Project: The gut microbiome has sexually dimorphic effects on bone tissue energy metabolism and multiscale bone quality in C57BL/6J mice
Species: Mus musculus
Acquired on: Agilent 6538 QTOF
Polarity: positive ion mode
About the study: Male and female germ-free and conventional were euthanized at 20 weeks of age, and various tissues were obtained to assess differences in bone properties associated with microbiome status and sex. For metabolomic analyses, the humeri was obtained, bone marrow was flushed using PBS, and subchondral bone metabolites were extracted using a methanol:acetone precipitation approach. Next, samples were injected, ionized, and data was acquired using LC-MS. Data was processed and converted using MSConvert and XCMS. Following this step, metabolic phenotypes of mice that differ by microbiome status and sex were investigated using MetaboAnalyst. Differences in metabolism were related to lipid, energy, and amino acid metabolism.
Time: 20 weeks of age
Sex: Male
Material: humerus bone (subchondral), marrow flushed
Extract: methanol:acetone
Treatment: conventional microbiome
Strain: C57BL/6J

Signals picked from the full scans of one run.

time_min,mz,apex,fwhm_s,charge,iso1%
5.47,359.084,5.7e3,12,-,-
5.47,101.068,3.5e3,11,-,-
5.50,120.907,9.1e3,116,-,-
5.50,169.055,7.8e3,15,-,-
5.50,371.038,7.1e3,14,-,-
5.50,349.059,5.8e3,11,-,-
5.50,527.136,3.2e3,7,-,-
5.50,124.222,3.0e3,15,-,-
5.52,177.019,8.4e3,26,-,-
5.52,147.075,6.7e3,15,-,-
5.54,140.115,5.7e3,18,-,-
5.54,260.948,5.6e3,14,-,-
5.54,158.035,3.7e3,20,-,-
5.54,373.037,3.4e3,8,-,-
5.54,118.210,3.4e3,7,-,-
5.56,464.308,7.0e3,14,-,-
5.56,466.326,5.5e3,14,-,-
5.59,385.267,6.5e3,14,-,-
5.59,139.121,5.3e3,18,-,-
5.59,137.917,3.6e3,40,-,-
5.59,124.256,3.0e3,8,-,-
5.61,937.487,4.2e3,8,-,-
5.63,132.063,6.0e3,18,-,-
5.63,122.903,5.6e3,38,-,-
5.63,112.050,5.0e3,19,-,-
5.63,530.319,4.1e3,8,-,-
5.63,118.324,3.0e3,14,-,-
5.66,235.163,8.6e3,18,-,-
5.66,564.242,4.1e3,12,-,-
5.66,118.373,2.9e3,14,-,-
5.66,124.268,2.7e3,7,-,-
5.68,549.274,8.0e3,14,-,-
5.68,570.247,7.6e3,12,-,-
5.68,273.115,4.2e3,15,-,-
5.70,524.265,6.7e3,12,-,-
5.70,240.095,4.5e3,15,-,-
5.72,500.267,4.3e3,11,-,-
5.72,313.269,2.5e3,8,-,-
5.75,124.315,2.4e3,12,-,-
5.75,124.412,2.0e3,11,-,-
